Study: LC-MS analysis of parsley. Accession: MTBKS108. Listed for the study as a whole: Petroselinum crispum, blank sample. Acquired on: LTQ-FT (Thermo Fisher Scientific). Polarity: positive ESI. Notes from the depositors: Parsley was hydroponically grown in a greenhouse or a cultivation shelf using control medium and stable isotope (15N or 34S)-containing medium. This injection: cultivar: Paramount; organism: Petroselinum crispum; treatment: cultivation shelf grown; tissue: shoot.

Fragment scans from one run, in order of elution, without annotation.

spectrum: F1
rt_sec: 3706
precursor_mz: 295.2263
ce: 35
mass: [259.2538, 277.2740]
intensity: [5, 100]

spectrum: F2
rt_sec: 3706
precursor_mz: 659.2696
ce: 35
mass: [323.3058, 355.1526, 385.2627, 525.2172, 583.2455, 599.1899, 609.2968, 615.3764, 626.7098, 627.3141, 631.2599, 640.7250, 641.4766]
intensity: [7, 16, 4, 5, 5, 8, 11, 5, 16, 100, 6, 7, 42]

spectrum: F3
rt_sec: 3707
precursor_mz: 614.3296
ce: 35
mass: [349.2451, 350.8568, 383.4506, 438.4107, 458.3631, 478.1545, 481.2449, 526.9014, 533.0821, 541.2114, 556.4424, 569.5709, 570.6183, 577.1992, 578.7267, 582.3064, 595.4792, 596.3721]
intensity: [10, 6, 9, 8, 7, 10, 10, 8, 6, 11, 9, 21, 16, 7, 6, 6, 23, 100]

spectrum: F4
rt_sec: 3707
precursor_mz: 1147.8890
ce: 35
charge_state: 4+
mass: [433.3555, 617.2834, 745.2869, 789.4337, 890.0090, 903.0208, 967.7006, 986.8718, 1042.9852, 1059.6592, 1068.1245, 1075.4167, 1101.5017, 1107.3754, 1111.1610, 1129.4768, 1324.0435, 1332.7561]
intensity: [16, 37, 59, 19, 34, 15, 100, 19, 20, 12, 21, 34, 13, 19, 14, 15, 40, 24]

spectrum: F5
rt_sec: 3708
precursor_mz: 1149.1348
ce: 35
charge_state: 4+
mass: [770.4260, 820.4152, 827.1301, 876.7871, 905.2283, 911.8931, 925.9871, 926.6582, 961.8518, 962.6864, 1334.7059, 1335.4686, 1370.1705, 1371.0336, 1419.8250, 1420.4755, 1469.7672, 1526.4564]
intensity: [10, 11, 30, 33, 10, 8, 16, 24, 58, 17, 100, 77, 34, 41, 38, 32, 44, 14]

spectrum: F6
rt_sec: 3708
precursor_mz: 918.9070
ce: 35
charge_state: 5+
mass: [622.5897, 686.7656, 713.9619, 735.1510, 742.9614, 761.5878, 770.7336, 818.5259, 867.5584, 876.5365, 890.4097, 900.5999, 961.7541, 994.7874, 1044.4509, 1334.3663, 1419.6576, 1469.1439]
intensity: [59, 56, 41, 34, 42, 55, 59, 33, 82, 65, 49, 62, 100, 41, 48, 58, 44, 32]

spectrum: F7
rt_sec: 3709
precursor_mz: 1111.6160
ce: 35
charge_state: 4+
mass: [560.4307, 659.2097, 691.1727, 737.3240, 767.5563, 781.2400, 909.6461, 954.9073, 987.4875, 1000.0531, 1012.3833, 1050.4854, 1182.6282, 1373.4059, 1409.1173, 1423.9430, 1518.4628, 1519.4135]
intensity: [7, 6, 6, 20, 9, 7, 9, 6, 6, 10, 9, 5, 12, 6, 16, 9, 100, 7]

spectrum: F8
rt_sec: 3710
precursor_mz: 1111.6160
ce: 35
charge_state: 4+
mass: [582.9600, 592.1332, 648.5935, 696.5375, 705.2897, 1012.8508, 1094.4901, 1296.5172, 1364.2864, 1409.1256, 1413.1873, 1518.7792, 1519.6616]
intensity: [7, 7, 5, 5, 30, 16, 7, 5, 20, 7, 4, 100, 6]

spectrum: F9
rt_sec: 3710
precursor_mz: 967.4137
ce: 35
mass: [286.8431, 301.0528, 302.0932, 376.1646, 379.3157, 549.1729, 550.3351, 551.4772, 801.4443, 808.4421, 813.0912, 851.8145, 866.7137, 880.9913, 922.7642, 948.1411, 949.1630, 958.8475]
intensity: [28, 77, 92, 30, 25, 93, 100, 43, 36, 27, 31, 29, 44, 35, 30, 39, 76, 69]

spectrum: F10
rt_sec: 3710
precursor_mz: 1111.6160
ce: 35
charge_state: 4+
mass: [640.1201, 648.4847, 696.1897, 705.0890, 859.4833, 1012.9792, 1050.7610, 1364.2146, 1364.9270, 1408.9010, 1518.8270, 1519.5824, 1575.1486, 1575.9656]
intensity: [6, 18, 5, 35, 5, 24, 8, 18, 5, 13, 100, 42, 4, 8]

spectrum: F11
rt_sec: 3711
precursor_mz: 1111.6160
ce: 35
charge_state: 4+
mass: [547.4962, 663.5645, 787.4814, 809.4677, 881.8008, 901.6228, 905.8267, 946.9465, 949.6339, 1007.6895, 1029.4060, 1037.4279, 1061.3237, 1084.0652, 1093.5728, 1329.7819, 1425.0129, 1579.2869]
intensity: [32, 29, 24, 25, 39, 33, 27, 55, 41, 33, 86, 33, 47, 45, 50, 73, 100, 36]

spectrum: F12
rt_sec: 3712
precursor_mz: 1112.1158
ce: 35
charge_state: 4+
mass: [639.2222, 648.3743, 704.9252, 826.8300, 981.3972, 1012.6482, 1036.4978, 1050.3601, 1094.1074, 1353.6873, 1363.8998, 1408.7355, 1518.4244, 1519.1851, 1575.1875]
intensity: [4, 14, 25, 5, 9, 38, 5, 10, 7, 6, 18, 10, 100, 9, 4]

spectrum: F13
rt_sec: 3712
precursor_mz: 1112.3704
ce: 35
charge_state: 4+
mass: [591.9153, 648.3317, 682.5324, 704.9833, 737.3112, 860.1974, 1012.5950, 1013.1957, 1050.4375, 1295.8544, 1364.0483, 1408.8921, 1409.9567, 1413.5144, 1486.4004, 1518.5548, 1519.1956, 1575.0450]
intensity: [6, 14, 5, 52, 10, 9, 13, 14, 9, 6, 18, 8, 13, 9, 5, 100, 83, 11]

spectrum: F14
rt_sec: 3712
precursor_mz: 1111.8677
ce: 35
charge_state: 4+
mass: [634.4496, 676.3351, 737.6431, 767.6403, 845.7078, 886.8787, 899.7323, 939.2198, 948.8284, 1035.5181, 1082.1753, 1093.5681, 1313.9939, 1519.0730]
intensity: [12, 86, 42, 22, 16, 57, 27, 74, 28, 90, 32, 100, 82, 30]

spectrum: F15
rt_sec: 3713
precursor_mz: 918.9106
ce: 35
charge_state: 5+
mass: [649.0670, 678.1275, 686.4609, 705.6651, 761.5666, 770.4351, 818.0925, 827.1166, 876.3844, 890.1801, 900.3992, 938.2268, 961.5994, 994.9299, 1017.7840, 1044.3295, 1334.8109, 1419.9672]
intensity: [45, 37, 76, 34, 61, 66, 49, 83, 100, 44, 42, 82, 84, 94, 54, 89, 92, 79]

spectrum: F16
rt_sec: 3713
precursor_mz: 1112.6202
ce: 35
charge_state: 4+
mass: [648.4091, 705.1296, 859.7255, 1013.1969, 1364.2117, 1408.7081, 1413.9430, 1518.2592, 1519.1556, 1575.2955]
intensity: [5, 20, 4, 14, 12, 4, 6, 7, 100, 6]

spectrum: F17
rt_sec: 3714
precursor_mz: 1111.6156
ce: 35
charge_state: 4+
mass: [717.2778, 751.5626, 752.3864, 767.6426, 768.6218, 930.4645, 945.2874, 964.9855, 997.9458, 1011.8762, 1023.4858, 1042.2312, 1075.4797, 1079.6689, 1089.5005]
intensity: [12, 53, 30, 45, 11, 16, 7, 26, 23, 48, 100, 62, 10, 29, 38]

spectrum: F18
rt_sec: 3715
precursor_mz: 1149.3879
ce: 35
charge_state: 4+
mass: [827.3304, 876.7809, 877.7013, 905.6635, 912.4296, 926.7919, 961.9027, 962.7550, 1334.4139, 1335.1718, 1335.9518, 1370.2882, 1371.2084, 1419.8353, 1420.6307, 1469.3518, 1470.2184, 1526.1305]
intensity: [20, 21, 10, 10, 8, 19, 42, 21, 14, 100, 29, 19, 31, 19, 26, 11, 21, 12]

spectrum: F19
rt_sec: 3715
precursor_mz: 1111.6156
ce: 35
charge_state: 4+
mass: [591.6028, 639.4653, 648.5040, 696.7751, 704.9079, 705.5240, 860.0068, 1013.1735, 1014.0273, 1050.9846, 1364.1927, 1364.9008, 1408.8978, 1409.9471, 1487.0502, 1518.8374, 1519.4862, 1576.1808]
intensity: [7, 6, 19, 5, 23, 15, 6, 34, 4, 4, 13, 13, 12, 6, 5, 70, 100, 6]

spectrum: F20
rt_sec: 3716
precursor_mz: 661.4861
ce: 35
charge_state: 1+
mass: [370.7991, 439.2245, 480.2142, 533.6096, 538.2913, 553.5236, 580.7388, 585.3027, 613.3441, 615.0922, 619.7245, 625.4237, 629.1363, 633.5068, 642.7305, 643.4034, 644.4415, 652.1559]
intensity: [8, 10, 8, 10, 17, 10, 9, 8, 8, 9, 11, 10, 65, 9, 27, 100, 12, 10]

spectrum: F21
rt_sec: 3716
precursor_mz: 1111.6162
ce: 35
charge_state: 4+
mass: [592.0364, 648.6573, 696.3154, 705.2147, 705.9808, 859.6780, 1013.2344, 1051.1294, 1364.2682, 1364.8998, 1408.8788, 1409.8986, 1414.2006, 1518.7897, 1519.5698, 1575.8312]
intensity: [4, 20, 6, 30, 4, 6, 29, 5, 12, 11, 10, 5, 4, 72, 100, 8]

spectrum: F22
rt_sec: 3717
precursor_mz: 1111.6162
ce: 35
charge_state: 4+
mass: [561.5500, 593.1855, 630.9959, 789.4514, 849.4230, 953.5220, 1065.5663, 1067.0269, 1080.8538, 1092.0287, 1092.8000, 1093.8318, 1268.4564]
intensity: [10, 16, 32, 8, 31, 21, 11, 19, 13, 15, 23, 12, 100]

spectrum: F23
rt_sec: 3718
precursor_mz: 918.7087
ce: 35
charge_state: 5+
mass: [686.6891, 761.4866, 770.6290, 817.9626, 818.7133, 827.0308, 856.4370, 867.5040, 868.2903, 876.7742, 890.3451, 952.7897, 961.8199, 994.8718, 1044.8580, 1137.0969, 1137.8044, 1334.9218]
intensity: [40, 62, 56, 37, 37, 58, 34, 81, 29, 74, 100, 49, 42, 61, 30, 29, 33, 97]

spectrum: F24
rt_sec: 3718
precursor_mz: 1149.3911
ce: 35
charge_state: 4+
mass: [770.7359, 827.7217, 876.8151, 877.5607, 926.4302, 961.7935, 962.6370, 1334.6637, 1335.3641, 1336.1022, 1370.6813, 1371.5222, 1419.7059, 1420.4218, 1421.0277, 1469.7003, 1470.3451, 1526.3221]
intensity: [24, 20, 34, 19, 41, 52, 37, 90, 100, 64, 69, 20, 33, 37, 34, 27, 23, 26]

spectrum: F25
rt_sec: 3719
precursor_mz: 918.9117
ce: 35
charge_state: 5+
mass: [622.5141, 686.7206, 704.7474, 762.0700, 770.7037, 827.2101, 856.8851, 867.3964, 876.7060, 890.1036, 961.3542, 962.2383, 979.7841, 994.8286, 1044.2317, 1137.1926, 1159.0496, 1334.5134]
intensity: [51, 51, 51, 43, 80, 69, 66, 46, 100, 54, 67, 46, 44, 81, 52, 83, 52, 90]

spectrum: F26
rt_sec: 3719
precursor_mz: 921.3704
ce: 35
mass: [271.1440, 433.2635, 519.2292, 655.4405, 697.3466, 902.3482, 903.3662]
intensity: [64, 10, 100, 15, 4, 8, 20]

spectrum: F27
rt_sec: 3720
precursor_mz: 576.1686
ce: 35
mass: [222.9250, 271.2416, 290.8881, 311.8006, 370.1920, 380.0130, 395.0566, 397.4330, 451.7083, 487.3184, 501.2376, 505.5905, 516.9807, 526.6248, 533.0543, 557.4990, 558.3977, 567.1742]
intensity: [8, 92, 15, 10, 15, 15, 100, 10, 22, 17, 11, 10, 8, 8, 10, 82, 64, 12]

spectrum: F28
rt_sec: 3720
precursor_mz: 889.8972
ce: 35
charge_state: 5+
mass: [639.2769, 648.5267, 673.2770, 696.2529, 705.0835, 737.2404, 793.5101, 853.2811, 871.2731, 872.2919, 989.0218, 991.4231, 1013.1075, 1045.6178, 1050.6692, 1088.3185, 1094.7280, 1364.1602]
intensity: [8, 17, 5, 6, 53, 16, 7, 8, 14, 5, 11, 5, 100, 5, 12, 12, 5, 12]

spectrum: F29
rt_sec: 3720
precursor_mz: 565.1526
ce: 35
mass: [193.0941, 271.0399, 385.2438, 433.1037, 533.2280, 546.4554]
intensity: [7, 100, 23, 45, 32, 4]

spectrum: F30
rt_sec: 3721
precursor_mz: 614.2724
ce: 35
mass: [387.3807, 430.6561, 470.0732, 494.1422, 508.2966, 525.2598, 541.8589, 566.3492, 569.4542, 570.4009, 571.6566, 573.0778, 578.3213, 583.2390, 585.9333, 593.6600, 595.4587, 596.4570]
intensity: [7, 5, 4, 4, 6, 7, 12, 6, 12, 10, 6, 5, 9, 4, 7, 6, 45, 100]

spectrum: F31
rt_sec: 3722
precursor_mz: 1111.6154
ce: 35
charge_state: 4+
mass: [592.1487, 648.6450, 705.2266, 706.2234, 1013.4056, 1364.3380, 1365.0309, 1408.7935, 1409.8362, 1518.7841, 1519.6476, 1520.6243, 1576.0538]
intensity: [4, 13, 28, 5, 25, 7, 11, 4, 6, 28, 100, 11, 6]

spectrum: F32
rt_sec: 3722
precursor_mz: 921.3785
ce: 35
mass: [271.1346, 433.1689, 519.2807, 655.3865, 673.4686, 903.2080]
intensity: [70, 9, 100, 7, 8, 25]

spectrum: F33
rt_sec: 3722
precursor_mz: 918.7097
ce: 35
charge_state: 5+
mass: [622.5899, 686.6561, 704.7624, 770.4991, 817.8957, 856.3796, 867.9088, 876.5269, 938.0529, 962.2160, 994.7361, 1017.7427, 1102.1272, 1137.5918, 1334.2814, 1334.9830, 1370.0819, 1419.5150]
intensity: [51, 89, 97, 48, 58, 74, 82, 70, 48, 45, 100, 47, 57, 93, 82, 70, 55, 88]

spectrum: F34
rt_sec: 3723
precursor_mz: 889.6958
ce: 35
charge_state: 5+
mass: [271.0895, 519.1761, 545.5042, 673.5095, 704.8296, 706.9886, 755.4573, 785.9863, 793.5739, 810.3688, 845.6940, 871.3875, 988.7429, 1012.8060, 1050.2994, 1088.3843, 1094.8695, 1193.9668]
intensity: [13, 11, 12, 7, 35, 6, 11, 10, 7, 9, 12, 36, 15, 100, 11, 7, 7, 7]

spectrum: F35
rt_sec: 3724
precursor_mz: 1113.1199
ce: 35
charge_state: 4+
mass: [591.8906, 640.2103, 648.6252, 649.4879, 696.2893, 705.1934, 705.9990, 859.8804, 1013.4008, 1051.0144, 1364.2892, 1365.1368, 1408.9113, 1409.9292, 1518.3495, 1519.3120, 1520.0524, 1576.2927]
intensity: [5, 5, 19, 5, 9, 39, 7, 4, 34, 6, 7, 16, 9, 7, 6, 100, 87, 6]

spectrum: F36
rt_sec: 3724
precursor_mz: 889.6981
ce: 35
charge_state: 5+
mass: [519.1340, 591.8495, 648.5140, 704.8775, 705.5379, 793.6543, 871.2394, 988.6633, 991.5440, 1007.3730, 1012.9155, 1014.0135, 1050.7632, 1088.1968]
intensity: [4, 7, 20, 31, 14, 6, 8, 7, 5, 7, 100, 5, 15, 8]

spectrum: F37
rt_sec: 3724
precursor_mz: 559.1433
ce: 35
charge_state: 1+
mass: [159.1143, 241.7261, 380.8151, 405.3377, 419.2655, 434.5063, 455.0684, 462.8660, 469.1987, 491.9614, 499.3307, 509.8545, 514.4885, 523.1794, 532.0819, 540.2329, 541.4609, 549.5487]
intensity: [18, 18, 22, 24, 22, 18, 35, 28, 36, 26, 38, 30, 41, 29, 35, 73, 100, 91]

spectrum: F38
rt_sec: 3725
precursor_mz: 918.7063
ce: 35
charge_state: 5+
mass: [648.8643, 686.5878, 704.7374, 714.1723, 734.8314, 743.1180, 761.2493, 818.0532, 827.4011, 867.4445, 876.3923, 889.9933, 900.4831, 938.2115, 961.4743, 1137.4635, 1334.4003, 1335.1832]
intensity: [46, 92, 40, 43, 34, 54, 54, 38, 74, 100, 67, 87, 46, 44, 40, 67, 94, 32]

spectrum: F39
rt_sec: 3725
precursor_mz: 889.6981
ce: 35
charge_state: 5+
mass: [583.2556, 648.5085, 673.3377, 696.1827, 704.9235, 705.5860, 736.9016, 737.6290, 793.3924, 859.4794, 988.8350, 1013.0977, 1045.2589, 1050.6267, 1051.5292, 1363.9990]
intensity: [4, 23, 4, 8, 25, 13, 5, 4, 7, 5, 6, 100, 6, 13, 4, 6]

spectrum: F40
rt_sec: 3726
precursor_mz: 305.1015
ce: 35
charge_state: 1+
mass: [203.0181]
intensity: [100]

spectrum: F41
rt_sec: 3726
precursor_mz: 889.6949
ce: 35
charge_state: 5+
mass: [519.0541, 568.9590, 591.6646, 648.4678, 704.9388, 742.5152, 840.0707, 842.2981, 849.4293, 853.1432, 871.1691, 991.4619, 1012.7872, 1013.7358, 1045.3470, 1050.5205, 1126.2990, 1363.7915]
intensity: [10, 7, 5, 36, 48, 8, 6, 9, 5, 13, 19, 15, 100, 10, 31, 24, 6, 9]

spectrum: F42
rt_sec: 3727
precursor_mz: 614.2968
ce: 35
mass: [300.9379, 429.3237, 449.1382, 450.1183, 467.5404, 491.1888, 493.3434, 500.0656, 525.5662, 552.3748, 556.4207, 568.9642, 570.1786, 577.6856, 594.8303, 595.6270, 596.3896, 597.1188]
intensity: [11, 14, 11, 11, 12, 11, 11, 14, 12, 19, 20, 18, 43, 14, 14, 69, 100, 16]

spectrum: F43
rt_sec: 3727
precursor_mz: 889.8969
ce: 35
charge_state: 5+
mass: [591.5156, 648.4887, 696.4533, 705.0511, 737.0748, 793.8771, 853.3922, 871.3817, 989.0090, 1007.2988, 1012.9147, 1013.9123, 1045.2524, 1050.6401]
intensity: [11, 14, 8, 38, 7, 8, 4, 9, 7, 6, 100, 5, 4, 16]

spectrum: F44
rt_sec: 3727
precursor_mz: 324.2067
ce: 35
mass: [268.1754]
intensity: [100]

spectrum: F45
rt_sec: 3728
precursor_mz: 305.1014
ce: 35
mass: [202.9799]
intensity: [100]

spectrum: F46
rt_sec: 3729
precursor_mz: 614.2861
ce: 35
mass: [317.3428, 357.2190, 382.1786, 438.2097, 448.3875, 450.2749, 490.3730, 521.7977, 540.0373, 541.1973, 569.6124, 570.3987, 573.9566, 577.2602, 582.4982, 595.3974, 596.3547, 597.5146]
intensity: [9, 11, 10, 17, 11, 15, 10, 17, 17, 10, 20, 10, 9, 10, 11, 31, 100, 37]

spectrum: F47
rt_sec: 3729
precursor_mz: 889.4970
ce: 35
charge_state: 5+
mass: [519.2562, 639.1982, 648.5279, 695.7130, 696.5068, 704.7756, 705.4289, 736.8272, 794.1296, 988.8116, 1007.1639, 1012.8013, 1013.7274, 1045.3474, 1050.4490, 1051.0615, 1060.8126, 1088.2494]
intensity: [11, 7, 17, 11, 6, 13, 21, 5, 5, 18, 13, 100, 10, 13, 9, 7, 6, 4]

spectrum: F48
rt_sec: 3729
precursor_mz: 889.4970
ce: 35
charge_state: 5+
mass: [591.8141, 648.4860, 673.2083, 705.0449, 737.1857, 793.5070, 988.8066, 1007.3875, 1012.4039, 1013.1567, 1050.5806, 1051.2007, 1364.6215]
intensity: [6, 18, 5, 47, 9, 5, 5, 8, 6, 100, 11, 7, 5]

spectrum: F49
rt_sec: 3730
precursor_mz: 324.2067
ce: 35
mass: [268.1572]
intensity: [100]

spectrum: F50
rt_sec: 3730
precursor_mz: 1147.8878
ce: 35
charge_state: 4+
mass: [686.6173, 742.8171, 770.7552, 827.2842, 876.5386, 926.3008, 961.5444, 962.1676, 1334.6136, 1335.3732, 1370.2118, 1370.9318, 1419.3728, 1420.1879, 1468.7841, 1469.7297, 1526.0348, 1582.6913]
intensity: [9, 11, 19, 21, 48, 21, 50, 21, 100, 56, 50, 13, 27, 54, 12, 39, 15, 13]

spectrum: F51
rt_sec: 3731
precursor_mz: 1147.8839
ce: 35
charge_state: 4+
mass: [658.6006, 812.5667, 817.3141, 826.9713, 842.0793, 951.4690, 961.7269, 1013.7419, 1061.3110, 1093.7008, 1101.7133, 1103.9395, 1113.8604, 1334.5629, 1335.3668, 1370.5992, 1469.2169, 1494.0737]
intensity: [12, 17, 10, 43, 12, 16, 13, 16, 30, 22, 12, 18, 31, 100, 28, 19, 34, 10]

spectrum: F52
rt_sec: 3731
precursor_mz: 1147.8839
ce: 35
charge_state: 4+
mass: [629.1615, 656.6270, 680.8267, 803.4420, 810.5193, 894.0310, 956.5378, 962.4626, 1045.1273, 1061.2271, 1087.8359, 1103.6356, 1114.7998, 1129.4236, 1438.9391]
intensity: [24, 15, 16, 26, 12, 9, 11, 6, 20, 21, 14, 36, 27, 14, 100]

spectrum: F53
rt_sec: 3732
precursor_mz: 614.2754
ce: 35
mass: [308.3132, 389.4276, 432.2565, 450.1934, 455.3965, 459.9226, 467.3903, 515.0159, 523.0974, 553.4290, 556.4184, 569.4030, 570.4482, 585.2732, 595.4629, 596.3277, 597.0964, 604.6769]
intensity: [12, 11, 14, 17, 10, 8, 15, 20, 14, 10, 24, 21, 17, 9, 90, 100, 26, 12]

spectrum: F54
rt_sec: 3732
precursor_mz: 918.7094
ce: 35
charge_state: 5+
mass: [622.4796, 686.5790, 743.2724, 761.5734, 770.7095, 818.0927, 827.1235, 868.0389, 876.5775, 938.4265, 961.5943, 979.8522, 994.6949, 1044.2747, 1137.1592, 1138.0051, 1334.6855, 1335.6031]
intensity: [32, 41, 37, 36, 40, 54, 49, 30, 48, 29, 50, 29, 30, 27, 27, 39, 100, 28]

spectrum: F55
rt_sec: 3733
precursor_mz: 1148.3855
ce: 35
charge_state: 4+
mass: [656.6656, 870.7195, 962.1525, 985.5355, 994.9608, 1015.4462, 1031.8147, 1082.6270, 1202.8357, 1298.8516, 1334.5077, 1335.1400, 1370.3456, 1419.3439, 1469.2596, 1525.9076, 1553.0200, 1579.5297]
intensity: [98, 29, 100, 51, 29, 40, 41, 44, 52, 33, 85, 93, 81, 67, 43, 34, 36, 84]

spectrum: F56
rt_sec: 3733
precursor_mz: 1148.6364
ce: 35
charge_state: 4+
mass: [713.9130, 770.7623, 827.1212, 876.4940, 877.1167, 926.1990, 961.6174, 962.3203, 1334.6893, 1335.3914, 1369.6478, 1370.5948, 1419.6813, 1420.5389, 1469.0270, 1469.6394, 1525.7745, 1526.6151]
intensity: [8, 24, 26, 21, 21, 32, 47, 31, 100, 50, 10, 55, 46, 20, 8, 41, 19, 11]

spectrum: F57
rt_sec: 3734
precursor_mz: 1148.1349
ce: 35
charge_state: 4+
mass: [474.3980, 551.2938, 617.4681, 639.3101, 641.4559, 787.5838, 856.3866, 860.7434, 948.4050, 1006.6974, 1068.1978, 1072.1021, 1111.8955, 1120.9387, 1124.8210, 1125.9788, 1129.4910, 1209.7863]
intensity: [7, 10, 26, 12, 27, 9, 19, 35, 22, 28, 20, 23, 7, 9, 57, 21, 100, 14]

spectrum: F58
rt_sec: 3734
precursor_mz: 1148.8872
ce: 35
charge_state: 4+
mass: [770.6982, 820.1890, 827.2543, 876.6918, 905.3160, 926.3638, 961.7987, 962.7034, 1334.7003, 1335.5344, 1370.2664, 1371.0035, 1419.7195, 1420.4584, 1469.3634, 1470.1796, 1526.2280, 1673.9994]
intensity: [10, 8, 16, 30, 11, 31, 33, 9, 100, 49, 43, 23, 26, 25, 21, 8, 13, 7]

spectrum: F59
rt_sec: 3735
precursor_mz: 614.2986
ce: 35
mass: [231.1506, 358.4354, 361.8250, 418.9620, 449.8486, 461.3101, 472.0878, 556.1940, 559.7260, 569.4896, 570.4606, 573.3112, 577.2039, 582.0143, 583.2541, 595.4597, 596.4324, 605.4020]
intensity: [12, 18, 11, 11, 12, 15, 17, 14, 16, 21, 27, 14, 16, 16, 16, 100, 65, 14]

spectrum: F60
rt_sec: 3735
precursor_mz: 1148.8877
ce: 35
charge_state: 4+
mass: [770.6589, 827.2208, 856.3140, 876.7197, 912.0260, 926.2412, 961.7827, 962.6584, 1334.7289, 1335.5652, 1370.2233, 1370.8959, 1371.5963, 1419.6261, 1420.4547, 1469.3171, 1469.9381, 1526.0955]
intensity: [17, 23, 8, 26, 8, 31, 37, 12, 100, 48, 48, 16, 7, 28, 34, 20, 11, 16]
